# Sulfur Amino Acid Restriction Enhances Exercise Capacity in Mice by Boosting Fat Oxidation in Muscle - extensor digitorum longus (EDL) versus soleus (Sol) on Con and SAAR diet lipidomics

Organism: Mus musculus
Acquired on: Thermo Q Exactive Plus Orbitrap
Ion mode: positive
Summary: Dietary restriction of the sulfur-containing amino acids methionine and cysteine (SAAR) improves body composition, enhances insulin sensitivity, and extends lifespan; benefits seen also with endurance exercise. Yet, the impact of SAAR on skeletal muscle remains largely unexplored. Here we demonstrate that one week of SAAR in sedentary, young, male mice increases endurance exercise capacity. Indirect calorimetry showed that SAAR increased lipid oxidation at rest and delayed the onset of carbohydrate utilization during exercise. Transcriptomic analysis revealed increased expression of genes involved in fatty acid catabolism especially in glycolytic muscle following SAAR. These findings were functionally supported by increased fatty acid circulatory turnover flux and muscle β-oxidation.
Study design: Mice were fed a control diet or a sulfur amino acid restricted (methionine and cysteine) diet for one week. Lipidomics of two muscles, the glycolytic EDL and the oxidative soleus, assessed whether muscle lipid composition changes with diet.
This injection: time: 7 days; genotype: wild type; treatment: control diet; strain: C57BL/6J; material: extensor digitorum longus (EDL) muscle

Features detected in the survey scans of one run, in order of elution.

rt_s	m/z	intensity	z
340	603.184	2.6e5	-
340	576.768	2.2e5	-
340	763.721	2.2e5	-
340	741.708	2.0e5	-
340	620.995	1.9e5	-
342	771.233	6.4e5	-
342	782.490	6.1e5	-
342	760.227	5.4e5	2
342	782.240	5.1e5	2
342	738.213	4.8e5	2
342	638.204	4.2e5	-
342	655.814	4.0e5	-
342	770.982	3.8e5	2
342	629.399	3.7e5	-
342	629.599	3.6e5	-
342	759.975	3.4e5	2
342	792.995	3.3e5	2
342	638.605	2.4e5	-
342	977.939	2.3e5	3
342	629.198	2.3e5	-
342	993.283	2.2e5	-
342	638.003	2.2e5	-
342	646.808	2.2e5	-
342	602.782	1.9e5	-
343	815.259	6.0e5	2
343	804.253	5.6e5	2
343	793.246	5.5e5	2
343	826.266	5.5e5	2
343	647.009	4.5e5	-
343	656.015	4.0e5	-
343	611.788	3.7e5	-
343	781.989	3.6e5	-
343	638.404	3.4e5	-
343	826.014	3.0e5	-
343	673.826	3.0e5	-
343	771.735	2.9e5	-
343	682.631	2.8e5	-
343	655.614	2.8e5	-
343	673.224	2.6e5	-
343	656.215	2.5e5	-
343	665.021	2.3e5	-
343	564.360	2.1e5	-
345	826.516	5.7e5	-
345	837.272	5.7e5	2
345	682.430	5.6e5	-
345	848.278	5.2e5	2
345	859.285	4.6e5	2
345	664.820	4.3e5	-
345	673.625	4.1e5	-
345	881.298	4.0e5	2
345	870.291	4.0e5	2
345	815.008	3.9e5	2
345	673.424	3.8e5	-
345	664.619	3.7e5	-
345	859.034	3.6e5	2
345	682.230	3.6e5	-
345	804.001	3.5e5	2
345	717.651	3.4e5	-
345	647.209	3.3e5	-
345	848.028	3.3e5	2
345	914.318	3.2e5	-
345	647.410	2.5e5	-
345	564.193	2.5e5	-
345	870.041	2.5e5	2
345	699.640	2.2e5	-
345	691.436	2.1e5	-
345	586.206	2.1e5	-
345	578.868	2.0e5	-
346	700.041	4.6e5	-
346	881.549	4.2e5	-
346	892.305	3.9e5	2
346	691.035	3.8e5	-
346	699.840	3.6e5	-
346	717.451	3.1e5	-
346	903.311	2.8e5	2
346	837.021	2.8e5	2
346	571.531	2.5e5	-
346	700.241	2.5e5	-
346	593.544	2.5e5	-
346	892.054	2.4e5	2
346	717.852	2.2e5	-
346	571.698	2.1e5	-
346	881.048	2.0e5	-
346	593.711	2.0e5	-
348	726.256	3.4e5	-
348	708.846	3.4e5	-
348	691.235	3.3e5	-
348	903.563	3.1e5	-
348	761.477	2.7e5	-
348	709.047	2.5e5	-
348	682.029	2.5e5	-
348	690.834	2.5e5	-
348	735.262	2.4e5	-
348	743.866	2.4e5	-
348	726.658	2.3e5	-
348	726.055	2.2e5	-
348	744.067	2.1e5	-
348	608.219	2.1e5	-
348	752.671	2.1e5	-
348	586.373	1.9e5	-
348	579.036	1.9e5	-
348	947.338	1.9e5	2
349	726.456	3.1e5	-
349	708.645	3.1e5	-
349	914.569	2.9e5	-
349	735.061	2.7e5	-
349	925.325	2.6e5	-
349	752.872	2.2e5	-
349	936.582	2.1e5	-
349	770.482	2.1e5	-
349	601.049	2.0e5	-
349	770.282	1.9e5	-
350	958.595	2.0e5	-
353	261.109	5.3e5	-
362	266.172	2.2e5	-
362	395.225	2.2e5	-
363	605.278	6.9e5	1
363	679.314	4.8e5	1
365	315.159	9.1e5	1
365	531.241	4.2e5	-
365	753.351	2.5e5	-
365	823.435	2.1e5	-
366	748.395	1.1e6	1
369	527.289	5.8e5	-
370	597.367	3.7e5	-
372	619.293	4.8e5	-
372	693.330	2.5e5	-
373	316.248	9.5e5	-
373	545.256	8.6e5	1
373	311.127	4.7e5	-
373	453.252	3.6e5	-
373	457.204	3.1e5	-
374	622.379	1.4e6	1
374	688.374	8.5e5	1
374	471.220	8.0e5	-
374	762.411	3.3e5	-
374	277.140	2.1e5	-
376	670.364	1.4e6	1
376	537.879	9.1e5	-
376	675.319	3.9e5	-
376	597.936	3.9e5	-
376	818.437	3.5e5	-
376	602.338	3.2e5	-
376	556.332	2.6e5	-
376	496.238	2.4e5	-
376	663.414	2.1e5	-
376	676.426	2.0e5	-
377	744.401	6.6e5	-
377	601.283	4.7e5	-
377	686.359	4.4e5	-
377	754.458	4.3e5	-
377	533.257	4.1e5	-
377	642.332	3.6e5	-
377	353.172	3.3e5	-
377	611.383	3.1e5	-
377	528.316	3.1e5	-
377	342.191	2.4e5	-
377	736.411	2.2e5	-
379	606.384	1.2e6	-
379	397.182	8.1e5	-
379	528.301	5.6e5	-
379	677.335	4.9e5	-
379	354.263	4.7e5	-
379	406.206	4.5e5	-
379	537.346	4.5e5	-
379	435.278	4.4e5	-
379	584.364	3.9e5	-
379	535.331	3.6e5	-
379	433.298	3.6e5	-
379	560.306	2.9e5	-
379	751.371	2.7e5	-
380	672.380	1.5e6	1
380	538.285	1.2e6	-
380	364.196	1.1e6	-
380	680.421	8.4e5	1
380	678.405	7.6e5	1
380	746.416	7.2e5	1
380	603.298	6.5e5	-
380	568.296	6.5e5	-
380	451.273	6.4e5	-
380	654.405	5.2e5	-
380	360.180	5.0e5	-
380	455.224	4.4e5	-
380	698.431	3.9e5	-
380	442.337	3.6e5	-
380	625.398	3.5e5	-
380	512.270	3.1e5	-
380	605.372	3.1e5	-
380	602.389	3.0e5	-
380	489.325	3.0e5	-
380	542.368	2.8e5	-
380	544.311	2.7e5	-
380	563.361	2.7e5	-
381	394.206	1.1e6	-
381	450.233	8.8e5	-
381	429.248	7.3e5	-
381	325.143	6.4e5	-
381	461.293	4.1e5	-
381	343.153	3.6e5	-
381	496.275	3.4e5	-
